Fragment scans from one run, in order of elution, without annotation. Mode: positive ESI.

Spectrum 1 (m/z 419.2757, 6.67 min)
	138.929 | 9
	177.128 | 8
	188.922 | 9
	213.096 | 9
	215.178 | 9
	263.141 | 11
	323.267 | 10
	327.973 | 9
	366.979 | 10
	385.129 | 9
	398.320 | 8
	401.325 | 9
	417.146 | 9
	419.277 | 100

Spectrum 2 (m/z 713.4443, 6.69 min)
	226.951 | 4
	263.127 | 5
	264.961 | 4
	288.919 | 6
	385.246 | 6
	394.270 | 4
	505.321 | 3
	537.276 | 4
	571.280 | 4
	600.364 | 22
	601.364 | 16
	634.161 | 4
	711.429 | 4
	713.449 | 100

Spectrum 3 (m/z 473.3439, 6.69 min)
	221.086 | 8
	233.057 | 8
	251.073 | 9
	268.090 | 8
	292.100 | 9
	296.131 | 8
	313.288 | 8
	325.142 | 11
	353.129 | 12
	354.126 | 11
	375.183 | 8
	461.423 | 8
	471.271 | 10
	473.341 | 100

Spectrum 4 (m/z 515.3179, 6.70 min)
	214.151 | 10
	226.094 | 9
	254.143 | 10
	300.193 | 9
	306.237 | 9
	419.226 | 9
	426.839 | 11
	440.249 | 9
	472.359 | 10
	481.167 | 9
	491.313 | 9
	500.349 | 13
	512.437 | 10
	515.316 | 100

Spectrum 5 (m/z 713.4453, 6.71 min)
	220.094 | 2
	290.172 | 2
	366.296 | 6
	367.300 | 2
	428.315 | 2
	491.245 | 2
	600.361 | 28
	601.363 | 10
	602.370 | 3
	613.393 | 2
	653.405 | 2
	711.425 | 2
	711.519 | 2
	713.446 | 100

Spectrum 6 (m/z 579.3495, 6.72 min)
	230.074 | 5
	241.107 | 5
	279.201 | 6
	355.254 | 5
	423.212 | 5
	433.315 | 6
	443.181 | 5
	507.242 | 5
	539.238 | 6
	544.450 | 5
	563.817 | 5
	577.121 | 5
	577.459 | 5
	579.350 | 100

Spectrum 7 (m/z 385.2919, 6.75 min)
	121.025 | 7
	134.073 | 7
	202.099 | 8
	217.078 | 10
	251.267 | 6
	258.114 | 6
	299.152 | 6
	313.189 | 6
	315.171 | 10
	332.258 | 6
	363.293 | 6
	365.211 | 10
	368.325 | 6
	385.290 | 100

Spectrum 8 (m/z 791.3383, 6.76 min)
	220.125 | 6
	325.237 | 8
	356.211 | 6
	443.231 | 6
	474.263 | 6
	579.194 | 8
	660.276 | 6
	676.254 | 35
	677.257 | 7
	678.255 | 24
	679.268 | 7
	788.761 | 6
	789.336 | 88
	791.338 | 100

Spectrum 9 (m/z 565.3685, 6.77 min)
	170.999 | 7
	173.082 | 7
	228.128 | 9
	285.081 | 7
	344.167 | 7
	401.196 | 7
	425.196 | 10
	539.207 | 10
	557.883 | 10
	558.310 | 7
	562.232 | 12
	562.393 | 13
	562.723 | 12
	565.370 | 100

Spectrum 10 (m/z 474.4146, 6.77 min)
	64.901 | 8
	138.024 | 5
	140.064 | 5
	144.101 | 5
	191.091 | 6
	325.268 | 7
	340.118 | 6
	366.304 | 11
	371.165 | 7
	405.124 | 6
	430.738 | 6
	471.273 | 6
	471.792 | 7
	474.413 | 100

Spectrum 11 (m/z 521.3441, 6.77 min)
	92.957 | 6
	130.037 | 6
	213.130 | 6
	235.121 | 7
	245.100 | 6
	398.267 | 6
	441.339 | 6
	452.137 | 6
	464.210 | 8
	468.753 | 6
	472.272 | 6
	498.508 | 7
	518.854 | 6
	521.344 | 100

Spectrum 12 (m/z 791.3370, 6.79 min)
	153.072 | 5
	349.274 | 6
	490.248 | 5
	579.869 | 5
	676.260 | 22
	677.267 | 8
	678.256 | 14
	679.254 | 19
	710.384 | 5
	734.730 | 5
	760.952 | 5
	789.342 | 100
	789.467 | 7
	791.337 | 83

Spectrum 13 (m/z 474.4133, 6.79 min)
	169.022 | 8
	173.072 | 8
	226.951 | 6
	267.143 | 7
	270.975 | 6
	291.162 | 7
	311.262 | 5
	331.008 | 6
	345.687 | 6
	346.138 | 6
	393.216 | 6
	437.318 | 6
	455.194 | 6
	474.414 | 100

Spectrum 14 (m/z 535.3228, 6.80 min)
	154.063 | 4
	164.083 | 5
	169.035 | 5
	181.099 | 4
	243.086 | 5
	257.103 | 4
	365.965 | 4
	366.292 | 5
	415.278 | 5
	424.749 | 5
	427.255 | 5
	436.208 | 5
	521.174 | 7
	535.324 | 100

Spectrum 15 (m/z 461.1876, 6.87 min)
	132.042 | 7
	217.062 | 6
	293.203 | 6
	294.144 | 6
	356.117 | 100
	357.121 | 41
	358.124 | 25
	359.130 | 10
	379.164 | 10
	395.789 | 6
	413.662 | 8
	415.188 | 7
	428.200 | 11
	459.383 | 8

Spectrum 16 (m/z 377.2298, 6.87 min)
	120.060 | 5
	134.011 | 4
	192.130 | 4
	207.127 | 4
	248.160 | 12
	253.155 | 6
	278.115 | 4
	279.184 | 5
	331.152 | 5
	335.156 | 4
	355.176 | 6
	375.253 | 5
	375.287 | 6
	377.228 | 100

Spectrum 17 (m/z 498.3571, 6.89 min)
	208.119 | 12
	225.161 | 12
	228.178 | 14
	252.177 | 32
	253.159 | 50
	270.185 | 100
	271.187 | 35
	448.326 | 25
	466.332 | 49
	467.336 | 16
	480.347 | 82
	481.347 | 50
	482.361 | 14
	498.356 | 79

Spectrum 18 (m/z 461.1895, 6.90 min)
	339.136 | 19
	340.141 | 7
	341.146 | 3
	356.117 | 100
	357.123 | 44
	358.122 | 10
	359.119 | 4
	428.212 | 10
	429.213 | 14
	459.400 | 3
	461.188 | 8

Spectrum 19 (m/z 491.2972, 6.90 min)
	99.044 | 5
	113.096 | 5
	236.093 | 6
	251.100 | 5
	259.127 | 6
	301.155 | 5
	308.089 | 5
	329.214 | 7
	389.232 | 5
	418.195 | 5
	448.235 | 5
	470.254 | 5
	471.455 | 5
	491.297 | 100

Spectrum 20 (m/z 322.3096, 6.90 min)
	105.070 | 31
	106.076 | 27
	147.079 | 15
	156.138 | 15
	181.069 | 15
	192.075 | 18
	207.175 | 18
	207.181 | 17
	229.069 | 15
	263.076 | 15
	277.090 | 22
	277.178 | 34
	305.250 | 28
	322.308 | 100

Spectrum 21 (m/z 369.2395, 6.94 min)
	165.070 | 15
	166.083 | 8
	179.082 | 8
	196.095 | 7
	198.099 | 8
	215.844 | 8
	216.174 | 8
	243.059 | 15
	261.064 | 9
	265.113 | 9
	321.121 | 8
	339.212 | 8
	347.736 | 8
	369.239 | 100

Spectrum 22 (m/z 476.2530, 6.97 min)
	132.074 | 5
	210.122 | 5
	355.111 | 12
	387.275 | 5
	399.790 | 5
	407.094 | 5
	440.255 | 5
	444.186 | 21
	445.188 | 5
	446.194 | 7
	458.304 | 5
	474.353 | 9
	474.414 | 52
	476.253 | 100

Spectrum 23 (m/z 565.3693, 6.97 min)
	83.085 | 8
	165.086 | 8
	181.101 | 7
	184.108 | 8
	185.065 | 8
	210.110 | 7
	322.242 | 8
	397.767 | 7
	422.263 | 8
	465.236 | 9
	490.700 | 8
	523.270 | 25
	539.298 | 8
	565.369 | 100

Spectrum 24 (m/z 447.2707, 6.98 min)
	97.062 | 9
	125.023 | 10
	147.082 | 9
	183.121 | 8
	226.951 | 9
	229.160 | 8
	331.750 | 9
	332.828 | 13
	375.176 | 9
	403.676 | 10
	422.226 | 9
	438.234 | 10
	445.362 | 16
	447.273 | 100

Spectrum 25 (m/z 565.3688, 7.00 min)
	167.107 | 11
	173.080 | 11
	173.129 | 11
	229.115 | 10
	245.197 | 10
	285.098 | 10
	330.121 | 11
	333.213 | 13
	338.267 | 12
	409.237 | 11
	516.251 | 11
	538.282 | 12
	561.315 | 11
	565.372 | 100

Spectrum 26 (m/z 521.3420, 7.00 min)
	115.073 | 8
	157.132 | 9
	214.921 | 8
	247.021 | 8
	295.180 | 8
	308.194 | 8
	314.137 | 9
	365.143 | 8
	421.218 | 10
	483.049 | 8
	484.047 | 9
	492.276 | 7
	518.401 | 8
	521.350 | 100

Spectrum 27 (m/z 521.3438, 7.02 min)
	155.070 | 7
	161.101 | 9
	172.073 | 8
	186.082 | 8
	270.265 | 9
	281.137 | 7
	357.663 | 8
	371.764 | 7
	385.898 | 8
	401.177 | 7
	483.287 | 8
	484.990 | 10
	492.165 | 9
	521.343 | 100

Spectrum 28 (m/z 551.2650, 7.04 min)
	206.105 | 7
	297.176 | 9
	385.167 | 6
	417.182 | 6
	461.228 | 6
	463.238 | 9
	522.238 | 11
	523.273 | 24
	533.254 | 9
	533.366 | 6
	534.271 | 11
	540.797 | 6
	549.324 | 6
	551.265 | 100

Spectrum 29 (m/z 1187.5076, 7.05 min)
	243.840 | 11
	345.232 | 8
	348.256 | 8
	362.925 | 8
	367.142 | 9
	422.251 | 8
	471.176 | 12
	557.206 | 9
	736.285 | 9
	739.298 | 14
	851.769 | 10
	911.391 | 12
	1084.508 | 11
	1187.506 | 100

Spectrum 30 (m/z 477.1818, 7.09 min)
	207.104 | 5
	261.036 | 5
	267.040 | 6
	355.108 | 100
	356.112 | 28
	357.106 | 8
	434.175 | 5
	444.184 | 76
	445.188 | 29
	446.188 | 9
	474.345 | 6
	474.415 | 12
	475.423 | 14
	477.176 | 8

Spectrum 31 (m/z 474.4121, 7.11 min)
	196.125 | 7
	239.108 | 8
	248.151 | 7
	335.035 | 8
	355.110 | 100
	356.111 | 17
	387.154 | 7
	396.153 | 7
	444.184 | 53
	445.199 | 13
	463.327 | 8
	465.386 | 8
	471.234 | 9
	472.240 | 12

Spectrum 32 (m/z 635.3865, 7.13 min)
	192.094 | 8
	196.062 | 8
	216.921 | 9
	296.175 | 12
	304.050 | 9
	321.240 | 9
	410.251 | 11
	423.286 | 8
	426.724 | 9
	561.310 | 9
	563.222 | 25
	595.321 | 9
	633.414 | 9
	635.385 | 100

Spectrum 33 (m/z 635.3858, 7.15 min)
	117.995 | 7
	201.113 | 7
	248.119 | 7
	272.188 | 8
	276.100 | 7
	296.182 | 11
	297.185 | 8
	343.218 | 7
	345.212 | 8
	362.192 | 8
	410.249 | 32
	597.323 | 7
	633.403 | 7
	635.384 | 100

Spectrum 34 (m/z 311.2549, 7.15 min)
	193.197 | 13
	229.211 | 11
	230.217 | 11
	248.188 | 12
	257.190 | 18
	266.197 | 24
	267.163 | 83
	268.167 | 13
	273.174 | 16
	275.204 | 26
	285.173 | 32
	286.173 | 14
	309.128 | 13
	311.256 | 100

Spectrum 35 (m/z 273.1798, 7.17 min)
	96.088 | 3
	109.098 | 1
	114.101 | 3
	152.152 | 2
	193.196 | 2
	194.198 | 4
	212.209 | 3
	229.217 | 5
	230.219 | 13
	231.246 | 2
	254.213 | 2
	255.163 | 2
	271.312 | 2
	273.180 | 100

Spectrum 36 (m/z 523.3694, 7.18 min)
	189.165 | 5
	251.908 | 6
	273.179 | 100
	274.187 | 20
	275.191 | 8
	298.181 | 7
	298.214 | 5
	386.269 | 7
	402.169 | 6
	425.216 | 9
	481.385 | 11
	517.398 | 5
	521.347 | 8
	523.369 | 68

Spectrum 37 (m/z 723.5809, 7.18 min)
	241.147 | 14
	267.163 | 100
	268.164 | 17
	273.179 | 22
	285.174 | 34
	286.178 | 14
	303.184 | 33
	425.210 | 17
	426.220 | 12
	479.374 | 13
	495.371 | 67
	496.371 | 23
	513.382 | 36
	614.381 | 32

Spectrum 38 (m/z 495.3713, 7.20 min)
	229.214 | 30
	230.223 | 23
	266.201 | 27
	267.163 | 100
	273.178 | 25
	285.173 | 79
	362.293 | 83
	362.798 | 46
	371.301 | 65
	371.800 | 40
	380.305 | 21
	413.325 | 32
	425.212 | 40
	495.370 | 80

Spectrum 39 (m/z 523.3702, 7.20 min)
	95.086 | 10
	158.962 | 9
	226.954 | 6
	242.103 | 6
	254.077 | 6
	267.159 | 10
	273.179 | 100
	274.177 | 16
	385.232 | 7
	386.270 | 8
	394.250 | 6
	498.489 | 6
	521.350 | 12
	523.367 | 40

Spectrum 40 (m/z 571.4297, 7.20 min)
	111.128 | 4
	171.121 | 4
	195.121 | 4
	273.179 | 100
	274.181 | 22
	275.190 | 7
	285.172 | 8
	321.240 | 84
	322.243 | 19
	345.174 | 8
	346.182 | 4
	569.300 | 5
	569.347 | 5
	571.436 | 6

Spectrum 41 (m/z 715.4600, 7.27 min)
	220.097 | 6
	292.187 | 6
	293.104 | 3
	387.264 | 5
	490.257 | 6
	505.326 | 9
	597.313 | 3
	602.377 | 42
	603.378 | 26
	604.376 | 5
	615.411 | 4
	710.423 | 3
	713.424 | 4
	715.459 | 100

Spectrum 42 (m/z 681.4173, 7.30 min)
	224.093 | 11
	235.130 | 10
	286.322 | 11
	298.344 | 10
	309.666 | 10
	319.222 | 33
	320.226 | 12
	337.237 | 17
	349.240 | 11
	369.234 | 10
	509.503 | 10
	648.273 | 43
	649.346 | 11
	681.418 | 100

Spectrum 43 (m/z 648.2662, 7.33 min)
	177.122 | 3
	194.126 | 9
	223.139 | 3
	235.130 | 23
	236.129 | 7
	263.158 | 5
	331.220 | 11
	332.223 | 7
	337.234 | 100
	338.237 | 10
	348.185 | 3
	578.843 | 4
	594.248 | 4
	609.299 | 3

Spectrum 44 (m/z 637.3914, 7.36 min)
	161.098 | 11
	172.026 | 12
	226.953 | 10
	230.082 | 12
	235.129 | 35
	319.224 | 89
	320.225 | 57
	322.234 | 12
	334.088 | 14
	337.234 | 37
	338.235 | 21
	388.403 | 10
	635.412 | 12
	637.388 | 100

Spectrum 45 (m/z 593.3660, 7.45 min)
	139.076 | 8
	153.054 | 8
	157.002 | 8
	169.058 | 8
	172.078 | 8
	199.122 | 7
	205.095 | 7
	319.169 | 8
	395.365 | 8
	435.222 | 7
	443.687 | 7
	481.297 | 7
	591.399 | 9
	593.364 | 100

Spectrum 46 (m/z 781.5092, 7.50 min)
	231.110 | 12
	260.146 | 10
	339.142 | 10
	370.241 | 10
	449.091 | 10
	470.323 | 10
	511.286 | 42
	512.295 | 10
	626.384 | 11
	693.883 | 11
	700.404 | 10
	779.415 | 12
	779.497 | 20
	781.511 | 100

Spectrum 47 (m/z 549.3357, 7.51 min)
	199.122 | 9
	243.113 | 9
	251.113 | 9
	285.195 | 9
	317.176 | 14
	323.195 | 31
	413.977 | 9
	439.760 | 9
	460.222 | 8
	463.222 | 9
	472.371 | 9
	477.246 | 12
	546.369 | 9
	549.342 | 100

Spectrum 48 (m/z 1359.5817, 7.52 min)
	155.073 | 5
	223.100 | 4
	335.181 | 4
	554.199 | 4
	739.314 | 5
	815.337 | 4
	828.339 | 4
	902.363 | 4
	987.392 | 4
	998.416 | 5
	1084.489 | 5
	1170.539 | 4
	1354.642 | 7
	1359.584 | 100

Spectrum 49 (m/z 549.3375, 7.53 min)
	119.089 | 9
	194.119 | 9
	258.083 | 9
	271.155 | 10
	319.220 | 9
	330.233 | 9
	394.191 | 9
	397.732 | 8
	471.390 | 9
	481.260 | 9
	509.246 | 11
	510.345 | 13
	547.328 | 11
	549.338 | 100

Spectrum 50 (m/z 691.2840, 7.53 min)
	207.983 | 9
	244.076 | 7
	309.129 | 10
	337.238 | 14
	339.249 | 9
	368.132 | 8
	374.302 | 100
	375.307 | 23
	376.314 | 11
	395.158 | 9
	417.101 | 8
	539.220 | 8
	688.776 | 10
	691.287 | 36

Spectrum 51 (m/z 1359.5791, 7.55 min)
	323.261 | 8
	337.246 | 8
	508.965 | 8
	639.269 | 9
	654.293 | 8
	686.662 | 8
	761.451 | 8
	815.313 | 9
	828.110 | 8
	901.420 | 8
	911.376 | 8
	987.404 | 10
	1159.469 | 9
	1359.583 | 100

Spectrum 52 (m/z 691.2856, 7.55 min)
	172.118 | 11
	294.021 | 10
	299.142 | 11
	309.128 | 14
	337.237 | 24
	374.299 | 100
	375.302 | 31
	376.260 | 12
	376.299 | 12
	382.165 | 10
	391.273 | 14
	465.244 | 10
	633.465 | 11
	691.288 | 49

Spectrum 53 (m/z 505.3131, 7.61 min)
	169.006 | 8
	205.189 | 9
	279.184 | 9
	286.160 | 12
	331.177 | 10
	337.253 | 8
	359.238 | 10
	435.225 | 9
	452.789 | 9
	458.724 | 8
	486.165 | 9
	503.293 | 9
	503.343 | 10
	505.310 | 100

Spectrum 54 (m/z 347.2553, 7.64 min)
	114.105 | 5
	129.072 | 4
	154.951 | 3
	237.228 | 3
	257.090 | 4
	260.137 | 3
	282.218 | 4
	300.965 | 3
	305.217 | 3
	314.691 | 4
	317.171 | 4
	325.239 | 4
	345.143 | 6
	347.255 | 100

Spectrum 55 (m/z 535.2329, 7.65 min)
	128.119 | 11
	129.985 | 11
	222.125 | 9
	251.201 | 10
	299.204 | 11
	432.230 | 9
	448.218 | 11
	463.249 | 12
	479.265 | 10
	507.235 | 17
	508.240 | 11
	532.297 | 11
	533.307 | 10
	535.233 | 100

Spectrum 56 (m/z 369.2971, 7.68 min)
	146.098 | 11
	187.077 | 10
	199.114 | 10
	243.070 | 9
	257.029 | 9
	265.026 | 10
	298.973 | 9
	306.059 | 11
	307.206 | 13
	325.217 | 9
	327.196 | 10
	354.298 | 9
	367.226 | 11
	369.295 | 100

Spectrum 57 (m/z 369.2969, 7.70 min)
	111.082 | 4
	157.104 | 3
	171.119 | 4
	183.116 | 3
	190.105 | 5
	213.185 | 3
	220.935 | 4
	223.168 | 5
	254.013 | 3
	280.153 | 4
	313.764 | 3
	337.181 | 4
	367.237 | 20
	369.296 | 100

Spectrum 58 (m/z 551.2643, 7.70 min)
	390.733 | 6
	399.745 | 4
	435.177 | 5
	435.227 | 4
	437.229 | 4
	450.227 | 8
	451.247 | 5
	462.238 | 4
	463.209 | 6
	524.271 | 9
	533.253 | 8
	534.256 | 6
	549.368 | 6
	551.266 | 100

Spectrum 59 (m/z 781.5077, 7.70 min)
	184.073 | 16
	200.104 | 11
	249.152 | 11
	349.192 | 12
	395.284 | 12
	445.207 | 13
	479.392 | 10
	511.288 | 38
	512.284 | 24
	513.298 | 11
	747.500 | 12
	777.411 | 12
	779.489 | 23
	781.503 | 100

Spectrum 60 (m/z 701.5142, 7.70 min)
	234.094 | 9
	337.100 | 9
	365.272 | 10
	370.801 | 9
	372.332 | 10
	378.223 | 9
	388.204 | 9
	394.164 | 9
	397.279 | 10
	398.729 | 11
	480.142 | 10
	534.419 | 10
	549.267 | 10
	701.514 | 100

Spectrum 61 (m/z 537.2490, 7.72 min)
	409.237 | 4
	421.204 | 2
	436.223 | 4
	437.234 | 4
	449.197 | 4
	450.232 | 2
	481.261 | 2
	491.238 | 2
	508.211 | 3
	509.251 | 12
	510.252 | 4
	535.230 | 3
	535.323 | 3
	537.250 | 100

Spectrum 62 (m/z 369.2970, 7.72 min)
	169.104 | 4
	172.111 | 7
	205.126 | 4
	227.133 | 4
	280.239 | 4
	281.113 | 4
	282.275 | 4
	317.852 | 4
	331.029 | 4
	350.262 | 4
	364.101 | 4
	367.239 | 96
	367.336 | 10
	369.297 | 100

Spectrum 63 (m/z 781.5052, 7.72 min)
	127.110 | 8
	151.115 | 9
	217.196 | 8
	244.036 | 9
	369.291 | 18
	467.345 | 8
	510.268 | 11
	511.285 | 21
	512.293 | 18
	546.443 | 9
	583.166 | 9
	778.488 | 8
	779.488 | 36
	781.503 | 100

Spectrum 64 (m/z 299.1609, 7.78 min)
	124.119 | 57
	138.139 | 59
	139.111 | 57
	144.094 | 57
	155.105 | 60
	184.892 | 62
	205.197 | 86
	215.179 | 56
	233.188 | 100
	237.223 | 63
	238.221 | 57
	259.280 | 58
	267.172 | 62
	297.243 | 57

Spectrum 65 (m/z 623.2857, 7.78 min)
	163.115 | 10
	293.175 | 13
	487.210 | 14
	487.251 | 10
	517.267 | 20
	533.252 | 18
	543.238 | 13
	561.244 | 50
	562.251 | 55
	563.256 | 14
	564.255 | 10
	604.343 | 11
	605.268 | 13
	623.282 | 100

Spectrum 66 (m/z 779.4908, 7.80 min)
	255.239 | 2
	293.179 | 4
	303.070 | 2
	309.243 | 3
	310.251 | 2
	401.318 | 3
	441.292 | 2
	495.297 | 3
	509.271 | 9
	510.284 | 3
	511.288 | 21
	512.288 | 5
	777.468 | 4
	779.491 | 100

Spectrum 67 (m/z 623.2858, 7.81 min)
	293.179 | 16
	299.195 | 12
	372.199 | 10
	487.248 | 13
	515.242 | 10
	518.261 | 11
	533.254 | 16
	561.249 | 97
	562.254 | 58
	563.259 | 25
	564.270 | 12
	605.295 | 11
	621.437 | 14
	623.281 | 100

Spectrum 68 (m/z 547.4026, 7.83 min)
	197.072 | 3
	293.178 | 100
	294.181 | 12
	311.188 | 43
	312.191 | 16
	315.193 | 5
	329.199 | 5
	345.143 | 4
	445.349 | 4
	449.281 | 3
	476.225 | 4
	536.759 | 3
	545.306 | 4
	547.401 | 16

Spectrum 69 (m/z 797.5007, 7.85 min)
	293.179 | 7
	315.104 | 3
	357.152 | 7
	447.304 | 4
	511.288 | 5
	547.405 | 24
	548.408 | 6
	581.292 | 3
	583.310 | 26
	584.308 | 6
	625.352 | 4
	667.364 | 5
	795.479 | 16
	797.503 | 100

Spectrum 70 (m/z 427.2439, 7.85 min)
	213.174 | 10
	235.127 | 6
	259.139 | 7
	297.173 | 7
	299.191 | 13
	302.705 | 7
	303.117 | 7
	315.120 | 10
	327.281 | 7
	395.488 | 7
	425.222 | 7
	425.282 | 7
	425.335 | 7
	427.245 | 100

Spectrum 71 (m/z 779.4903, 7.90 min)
	213.075 | 26
	223.097 | 16
	281.097 | 19
	293.179 | 17
	331.190 | 18
	367.136 | 30
	395.166 | 20
	453.172 | 28
	509.271 | 21
	511.285 | 32
	777.325 | 40
	777.471 | 20
	777.824 | 52
	779.489 | 100

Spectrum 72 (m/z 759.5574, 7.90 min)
	177.087 | 13
	184.070 | 13
	233.189 | 13
	369.245 | 13
	371.254 | 11
	387.256 | 12
	441.377 | 9
	451.306 | 10
	561.445 | 11
	561.503 | 11
	563.443 | 9
	749.684 | 10
	757.509 | 17
	759.557 | 100

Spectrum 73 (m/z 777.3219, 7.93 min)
	167.043 | 38
	195.002 | 41
	292.117 | 38
	299.118 | 37
	325.243 | 44
	385.147 | 62
	395.170 | 41
	481.211 | 51
	591.230 | 39
	636.770 | 42
	766.948 | 40
	774.310 | 37
	774.350 | 42
	777.325 | 100

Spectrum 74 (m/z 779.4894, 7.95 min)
	195.071 | 5
	249.117 | 4
	299.190 | 4
	345.237 | 6
	387.249 | 6
	435.165 | 5
	509.271 | 19
	510.289 | 6
	511.285 | 17
	777.318 | 4
	777.425 | 4
	777.476 | 12
	777.755 | 5
	779.493 | 100

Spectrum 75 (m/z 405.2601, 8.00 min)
	135.117 | 11
	201.041 | 15
	213.111 | 11
	256.127 | 12
	259.207 | 13
	263.116 | 10
	280.203 | 11
	281.177 | 17
	307.161 | 18
	327.156 | 20
	346.705 | 10
	389.223 | 20
	389.727 | 11
	405.260 | 100

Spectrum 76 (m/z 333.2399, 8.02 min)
	58.973 | 5
	131.088 | 5
	135.085 | 7
	137.018 | 6
	160.162 | 5
	162.143 | 7
	243.206 | 5
	250.117 | 5
	261.136 | 5
	287.188 | 6
	293.173 | 10
	319.201 | 5
	331.267 | 7
	333.239 | 100

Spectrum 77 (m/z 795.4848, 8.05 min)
	291.189 | 8
	357.151 | 17
	429.180 | 11
	445.291 | 8
	491.297 | 7
	509.268 | 13
	540.248 | 9
	581.295 | 68
	582.293 | 26
	583.291 | 7
	641.339 | 7
	665.350 | 10
	667.359 | 13
	795.486 | 100

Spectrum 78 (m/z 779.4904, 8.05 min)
	145.102 | 6
	146.098 | 6
	345.241 | 10
	368.155 | 6
	387.249 | 6
	398.732 | 6
	480.355 | 6
	481.424 | 6
	509.277 | 23
	510.273 | 15
	511.287 | 13
	775.979 | 6
	777.470 | 29
	779.492 | 100

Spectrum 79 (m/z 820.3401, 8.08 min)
	299.112 | 9
	343.838 | 8
	385.148 | 12
	481.209 | 16
	639.260 | 9
	640.763 | 7
	817.344 | 13
	817.495 | 7
	817.592 | 11
	817.835 | 14
	818.341 | 12
	818.460 | 7
	818.605 | 7
	820.343 | 100

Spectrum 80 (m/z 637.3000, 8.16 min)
	354.274 | 5
	517.258 | 4
	533.253 | 6
	534.257 | 4
	545.251 | 5
	546.253 | 5
	547.268 | 5
	548.279 | 4
	561.249 | 97
	562.252 | 37
	563.260 | 14
	564.268 | 7
	573.247 | 10
	637.301 | 100

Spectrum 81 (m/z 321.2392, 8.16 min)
	135.080 | 8
	139.109 | 9
	172.109 | 9
	174.155 | 9
	178.183 | 10
	216.107 | 11
	245.228 | 10
	259.242 | 10
	277.218 | 12
	289.222 | 10
	304.227 | 9
	317.210 | 10
	319.221 | 23
	321.238 | 100

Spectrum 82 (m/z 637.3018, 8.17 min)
	321.239 | 1
	473.190 | 2
	473.230 | 1
	474.239 | 1
	517.261 | 2
	518.263 | 1
	533.253 | 3
	534.257 | 2
	547.264 | 2
	561.249 | 22
	562.251 | 14
	563.259 | 6
	564.263 | 1
	637.303 | 100

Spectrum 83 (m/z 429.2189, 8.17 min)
	193.077 | 8
	223.098 | 5
	232.105 | 3
	233.108 | 4
	269.111 | 3
	285.299 | 3
	301.136 | 5
	344.226 | 4
	350.003 | 3
	354.276 | 4
	357.283 | 3
	427.246 | 16
	427.301 | 5
	429.218 | 100

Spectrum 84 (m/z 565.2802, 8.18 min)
	241.110 | 7
	286.320 | 9
	326.184 | 11
	362.929 | 10
	397.712 | 8
	407.190 | 9
	408.217 | 10
	426.211 | 16
	429.221 | 10
	492.231 | 8
	509.251 | 13
	550.246 | 10
	563.355 | 10
	565.282 | 100

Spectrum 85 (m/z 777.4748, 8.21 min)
	223.218 | 12
	269.207 | 10
	280.183 | 12
	311.248 | 13
	325.272 | 13
	339.129 | 13
	350.283 | 10
	433.291 | 10
	509.272 | 51
	511.278 | 27
	512.283 | 12
	573.398 | 10
	722.802 | 11
	777.473 | 100

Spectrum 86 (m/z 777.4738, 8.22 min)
	96.055 | 9
	291.198 | 13
	339.131 | 13
	340.162 | 11
	349.264 | 14
	495.296 | 8
	509.275 | 26
	510.275 | 10
	511.283 | 19
	512.272 | 9
	722.594 | 8
	759.640 | 8
	773.435 | 8
	777.476 | 100

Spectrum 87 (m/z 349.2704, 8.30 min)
	156.076 | 9
	197.117 | 8
	250.180 | 10
	264.139 | 7
	281.912 | 20
	289.243 | 11
	303.223 | 6
	304.232 | 6
	305.036 | 5
	306.129 | 9
	323.214 | 7
	347.255 | 22
	347.665 | 7
	349.270 | 100

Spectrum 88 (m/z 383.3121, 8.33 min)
	123.123 | 7
	178.132 | 6
	192.115 | 5
	221.109 | 6
	233.117 | 6
	264.847 | 5
	265.230 | 8
	271.152 | 6
	284.295 | 6
	344.163 | 6
	360.215 | 8
	380.335 | 5
	381.258 | 6
	383.313 | 100

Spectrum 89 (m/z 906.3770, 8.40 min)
	464.175 | 8
	481.215 | 13
	510.213 | 8
	522.594 | 16
	567.238 | 11
	643.259 | 9
	683.853 | 8
	854.850 | 10
	870.365 | 13
	903.377 | 14
	903.896 | 12
	904.391 | 14
	904.544 | 9
	906.379 | 100

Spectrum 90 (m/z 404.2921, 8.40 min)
	91.060 | 7
	101.003 | 7
	105.073 | 9
	105.955 | 7
	121.065 | 7
	240.116 | 8
	243.225 | 7
	281.219 | 8
	289.165 | 8
	327.180 | 8
	401.395 | 7
	402.289 | 7
	402.328 | 11
	404.291 | 100

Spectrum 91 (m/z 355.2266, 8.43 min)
	119.089 | 7
	129.074 | 7
	168.014 | 8
	168.096 | 7
	181.085 | 9
	246.070 | 6
	257.230 | 7
	282.185 | 7
	288.927 | 13
	313.292 | 9
	327.713 | 7
	335.169 | 7
	335.289 | 10
	355.227 | 100

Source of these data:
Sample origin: Cyanobacteria
Instrument: maXis
Preparation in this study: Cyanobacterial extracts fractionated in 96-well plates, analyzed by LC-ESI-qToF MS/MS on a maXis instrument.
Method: LC-ESI-qToF MS/MS, maXis
Title: Cyanobacteria
